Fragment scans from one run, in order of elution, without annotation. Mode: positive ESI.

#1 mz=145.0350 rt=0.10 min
56.9652 ... 4 | 84.9597 ... 100 | 97.0075 ... 4 | 99.0439 ... 6 | 102.9702 ... 26 | 120.9807 ... 15 | 121.9660 ... 6 | 122.0191 ... 74

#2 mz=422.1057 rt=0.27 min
112.8956 ... 18 | 114.8930 ... 4 | 122.9244 ... 1 | 182.0573 ... 2 | 191.9823 ... 1 | 196.8781 ... 4 | 212.8522 ... 30 | 214.8500 ... 8 | 261.9268 ... 1 | 422.1057 ... 100

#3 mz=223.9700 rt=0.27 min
60.0447 ... 3 | 84.0808 ... 9 | 94.9295 ... 36 | 96.9215 ... 4 | 98.9189 ... 3 | 112.8956 ... 74 | 120.9662 ... 9 | 134.0266 ... 4 | 136.0757 ... 3 | 165.0541 ... 3 | 165.1022 ... 3 | 188.0703 ... 3 | 191.0811 ... 7 | 205.9614 ... 13 | 206.1015 ... 6 | 206.1287 ... 91 | 206.9460 ... 8 | 223.9721 ... 100

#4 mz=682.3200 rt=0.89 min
70.0654 ... 100 | 116.0702 ... 5 | 195.1122 ... 4 | 213.1234 ... 100 | 214.1275 ... 3 | 266.1131 ... 60 | 310.1750 ... 33 | 335.1708 ... 15 | 363.1667 ... 14 | 403.1614 ... 4 | 478.2277 ... 17

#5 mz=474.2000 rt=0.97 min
54.0691 ... 2 | 65.0969 ... 2 | 70.0653 ... 14 | 181.0724 ... 4 | 184.2038 ... 3 | 213.1230 ... 6 | 233.0916 ... 3 | 234.0854 ... 5 | 235.1054 ... 11 | 262.0795 ... 5 | 280.0892 ... 21 | 330.8321 ... 3 | 377.1430 ... 28 | 474.1958 ... 100

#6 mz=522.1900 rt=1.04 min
70.0654 ... 57 | 76.0777 ... 5 | 83.9872 ... 5 | 113.9108 ... 5 | 126.0547 ... 10 | 140.0686 ... 21 | 213.1228 ... 29 | 231.1034 ... 6 | 266.1141 ... 7 | 269.3286 ... 5 | 310.1741 ... 10 | 354.1403 ... 27 | 522.1925 ... 100

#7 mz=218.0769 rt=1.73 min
56.9652 ... 19 | 72.0811 ... 6 | 84.9598 ... 42 | 102.9703 ... 7 | 120.1429 ... 4 | 133.0072 ... 6 | 135.0031 ... 94 | 153.0137 ... 100 | 161.0488 ... 7 | 172.9520 ... 23 | 176.9718 ... 24 | 176.9886 ... 4 | 189.0426 ... 31 | 194.9436 ... 22 | 194.9817 ... 7 | 195.0606 ... 8 | 200.1271 ... 5 | 203.9063 ... 4 | 207.0538 ... 16 | 218.0778 ... 5

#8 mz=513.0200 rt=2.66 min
256.0149 ... 100 | 257.0179 ... 12 | 258.0119 ... 92 | 259.0146 ... 5

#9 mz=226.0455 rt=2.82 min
73.0651 ... 4 | 84.9598 ... 14 | 99.0032 ... 6 | 105.0334 ... 93 | 122.0193 ... 8 | 143.9965 ... 7 | 162.0070 ... 23 | 183.0782 ... 7 | 203.0293 ... 30 | 208.0348 ... 17 | 226.0454 ... 100

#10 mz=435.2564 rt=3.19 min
69.0120 ... 4 | 70.0655 ... 12 | 84.0807 ... 6 | 86.0965 ... 10 | 116.9682 ... 5 | 120.0815 ... 5 | 295.8800 ... 6 | 394.4468 ... 6 | 435.2575 ... 100

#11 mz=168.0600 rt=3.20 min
56.9653 ... 3 | 84.9597 ... 100 | 102.9702 ... 26 | 115.0541 ... 5 | 116.0621 ... 6 | 120.9807 ... 15 | 143.9969 ... 6 | 151.0308 ... 9 | 168.0574 ... 84

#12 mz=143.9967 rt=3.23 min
56.9652 ... 11 | 70.0129 ... 8 | 79.0180 ... 57 | 84.9597 ... 100 | 88.0231 ... 39 | 97.0076 ... 6 | 97.0283 ... 4 | 102.9702 ... 28 | 116.0018 ... 3 | 117.0698 ... 3 | 120.0237 ... 10 | 120.9807 ... 18 | 121.9661 ... 11 | 122.0191 ... 49 | 134.0126 ... 4

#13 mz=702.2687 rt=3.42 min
70.0655 ... 3 | 81.0336 ... 3 | 224.0594 ... 6 | 260.0600 ... 6 | 278.0693 ... 62 | 279.0721 ... 3 | 296.0800 ... 59 | 409.1445 ... 7 | 481.1642 ... 100 | 482.1653 ... 10 | 499.1789 ... 3

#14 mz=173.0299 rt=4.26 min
99.0031 ... 11 | 122.0191 ... 65 | 125.9608 ... 4 | 130.9665 ... 4 | 132.0034 ... 18 | 148.9769 ... 13 | 149.9404 ... 9 | 150.0141 ... 100

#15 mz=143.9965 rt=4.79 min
56.9652 ... 12 | 62.9294 ... 8 | 70.0127 ... 13 | 79.0180 ... 100 | 84.9597 ... 43 | 88.0231 ... 74 | 97.0284 ... 4 | 102.9701 ... 12 | 103.9553 ... 5 | 120.9806 ... 6 | 121.9660 ... 59 | 122.0191 ... 22

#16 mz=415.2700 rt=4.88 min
95.0858 ... 3 | 107.9523 ... 3 | 174.1017 ... 3 | 203.0523 ... 40 | 415.2666 ... 100

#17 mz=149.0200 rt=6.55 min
54.0274 ... 7 | 64.9276 ... 8 | 64.9457 ... 6 | 67.9352 ... 70 | 75.0589 ... 8 | 86.0064 ... 14 | 92.9755 ... 8 | 95.0312 ... 7 | 96.0134 ... 9 | 105.0335 ... 66 | 121.0284 ... 16 | 122.0191 ... 16 | 123.9641 ... 10 | 126.9719 ... 51 | 140.9509 ... 32 | 144.9823 ... 41 | 146.9748 ... 9 | 149.0231 ... 100

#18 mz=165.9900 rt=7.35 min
84.9598 ... 100 | 102.9702 ... 27 | 115.9641 ... 4 | 120.0808 ... 5 | 120.9808 ... 16 | 124.0868 ... 13 | 125.0821 ... 4 | 142.9671 ... 7 | 143.9968 ... 7

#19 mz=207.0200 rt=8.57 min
84.9598 ... 4 | 115.9641 ... 100 | 116.9723 ... 7 | 133.9746 ... 45 | 156.9906 ... 6 | 165.1134 ... 6 | 165.9914 ... 7 | 184.0015 ... 13

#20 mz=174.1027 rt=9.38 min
86.0964 ... 9 | 148.0864 ... 7 | 151.9401 ... 12 | 174.1024 ... 100

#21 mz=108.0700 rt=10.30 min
66.0341 ... 22 | 67.0421 ... 11 | 68.0497 ... 9 | 81.0576 ... 6 | 108.0682 ... 100

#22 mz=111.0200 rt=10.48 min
70.0653 ... 65 | 88.0042 ... 100 | 97.0094 ... 69

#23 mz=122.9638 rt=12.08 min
56.9652 ... 32 | 70.0128 ... 18 | 79.0179 ... 100 | 88.0231 ... 30

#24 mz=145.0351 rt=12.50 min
56.9652 ... 4 | 62.9294 ... 6 | 84.9598 ... 100 | 97.0075 ... 6 | 99.0440 ... 5 | 102.9702 ... 26 | 103.9557 ... 4 | 116.9719 ... 6 | 118.9673 ... 5 | 120.9808 ... 15 | 121.9661 ... 39 | 122.0191 ... 65

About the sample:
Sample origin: Homo sapiens
Instrument: Q Exactive
Preparation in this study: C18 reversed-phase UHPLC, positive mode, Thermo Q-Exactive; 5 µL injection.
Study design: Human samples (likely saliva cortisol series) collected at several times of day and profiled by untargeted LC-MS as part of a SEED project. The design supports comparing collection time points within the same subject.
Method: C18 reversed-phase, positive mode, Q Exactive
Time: 19:00
Dataset: SEED - - part 1 Jan 2018
Tags: SEED, Human
